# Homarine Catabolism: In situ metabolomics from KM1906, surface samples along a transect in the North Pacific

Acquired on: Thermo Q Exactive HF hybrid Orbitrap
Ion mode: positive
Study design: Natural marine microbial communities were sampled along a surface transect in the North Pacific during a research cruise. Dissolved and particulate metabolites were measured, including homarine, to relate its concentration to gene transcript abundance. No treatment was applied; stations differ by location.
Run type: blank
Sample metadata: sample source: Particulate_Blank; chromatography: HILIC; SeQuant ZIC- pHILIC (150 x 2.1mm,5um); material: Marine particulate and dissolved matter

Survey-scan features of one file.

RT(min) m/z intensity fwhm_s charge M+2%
18.83 206.934 4.2e4 83 - -
18.83 260.009 3.9e4 40 - -
18.83 107.086 3.7e4 20 - -
18.83 167.107 3.2e4 22 - -
18.83 316.000 3.0e4 21 - -
18.83 123.396 2.9e4 22 - -
18.84 498.917 3.7e4 36 - -
18.84 261.006 3.5e4 15 - -
18.86 209.154 3.1e4 8 - -
18.86 98.978 2.9e4 23 - -
18.88 159.975 3.9e4 8 - -
18.88 172.153 3.0e4 19 - -
18.88 115.956 2.9e4 7 - -
18.89 230.065 3.1e4 13 - -
18.92 197.995 3.2e4 14 - -
18.94 99.988 4.5e4 40 - -
18.94 239.964 4.0e4 10 - -
18.94 96.053 3.3e4 7 - -
18.95 216.095 7.1e4 17 - -
18.95 88.051 3.3e4 10 - -
18.95 89.060 2.8e4 19 - -
18.97 227.240 4.8e4 27 - -
18.98 81.521 4.4e4 5 - -
18.98 161.014 3.6e4 8 - -
18.98 141.114 3.2e4 20 - -
18.98 142.996 3.0e4 15 - -
19.00 211.097 4.8e4 10 - -
19.00 336.327 3.3e4 15 - -
19.00 143.003 2.9e4 17 - -
19.00 228.020 2.9e4 14 - -
19.00 140.016 2.8e4 40 - -
19.01 113.071 3.5e4 61 - -
19.03 99.041 4.1e4 28 - -
19.04 134.964 4.2e4 14 - -
19.04 502.916 3.8e4 18 - -
19.04 219.990 3.1e4 9 - -
19.04 242.000 3.0e4 14 - -
19.06 116.989 7.4e4 31 - -
19.06 190.050 3.1e4 4 - -
19.07 261.006 5.9e4 29 - -
19.07 503.913 4.1e4 40 - -
19.07 171.138 3.5e4 16 - -
19.07 207.018 3.4e4 41 - -
19.09 267.977 3.8e4 43 - -
19.09 181.123 3.6e4 20 - -
19.10 253.965 6.5e4 43 - -
19.10 183.036 3.2e4 5 - -
19.12 251.985 3.1e4 26 - -
19.13 102.536 3.7e4 42 - -
19.13 96.053 3.3e4 7 - -
19.15 188.924 5.3e4 38 - -
19.15 105.034 4.1e4 117 - -
19.15 116.953 3.1e4 43 - -
19.15 375.117 3.0e4 13 - -
19.16 163.033 7.7e4 102 - -
19.16 102.128 4.2e4 28 - -
19.18 103.051 1.6e5 195 - -
19.18 397.972 4.1e4 33 - -
19.18 278.995 3.3e4 21 - -
19.18 74.033 3.0e4 5 - -
19.18 230.065 2.9e4 14 - -
19.21 154.948 6.4e4 125 - -
19.21 73.077 4.7e4 9 - -
19.21 126.067 3.2e4 6 - -
19.22 144.031 3.5e4 17 - -
19.22 213.972 3.4e4 17 - -
19.24 199.006 1.7e5 378 - -
19.24 339.265 4.1e4 8 - -
19.24 239.965 3.9e4 43 - -
19.24 368.958 3.2e4 14 - -
19.25 73.532 1.3e5 159 - -
19.25 112.062 8.4e4 21 - -
19.25 238.988 8.1e4 38 - -
19.25 329.964 4.7e4 48 - -
19.25 289.984 3.3e4 13 - -
19.27 241.019 1.9e5 332 - -
19.27 139.123 4.9e4 18 - -
19.27 350.017 3.5e4 33 - -
19.27 144.139 3.1e4 33 - -
19.27 142.123 3.0e4 11 - -
19.28 542.941 6.2e4 17 - -
19.28 208.967 4.6e4 62 - -
19.28 227.239 4.3e4 5 - -
19.28 110.060 3.7e4 14 - -
19.28 127.076 3.0e4 6 - -
19.30 122.072 3.1e4 5 - -
19.31 500.950 4.7e4 22 - -
19.33 96.055 3.7e4 18 - -
19.34 543.942 3.1e4 13 - -
19.36 74.061 1.0e5 73 - -
19.36 260.009 4.7e4 14 - -
19.36 439.995 3.9e4 46 - -
19.36 104.050 3.4e4 14 - -
19.36 141.114 3.3e4 21 - -
19.36 398.968 3.2e4 9 - -
19.37 233.981 9.3e4 88 - -
19.37 190.050 4.2e4 24 - -
19.37 211.097 3.7e4 8 - -
19.39 208.967 4.3e4 115 - -
19.39 159.975 4.1e4 25 - -
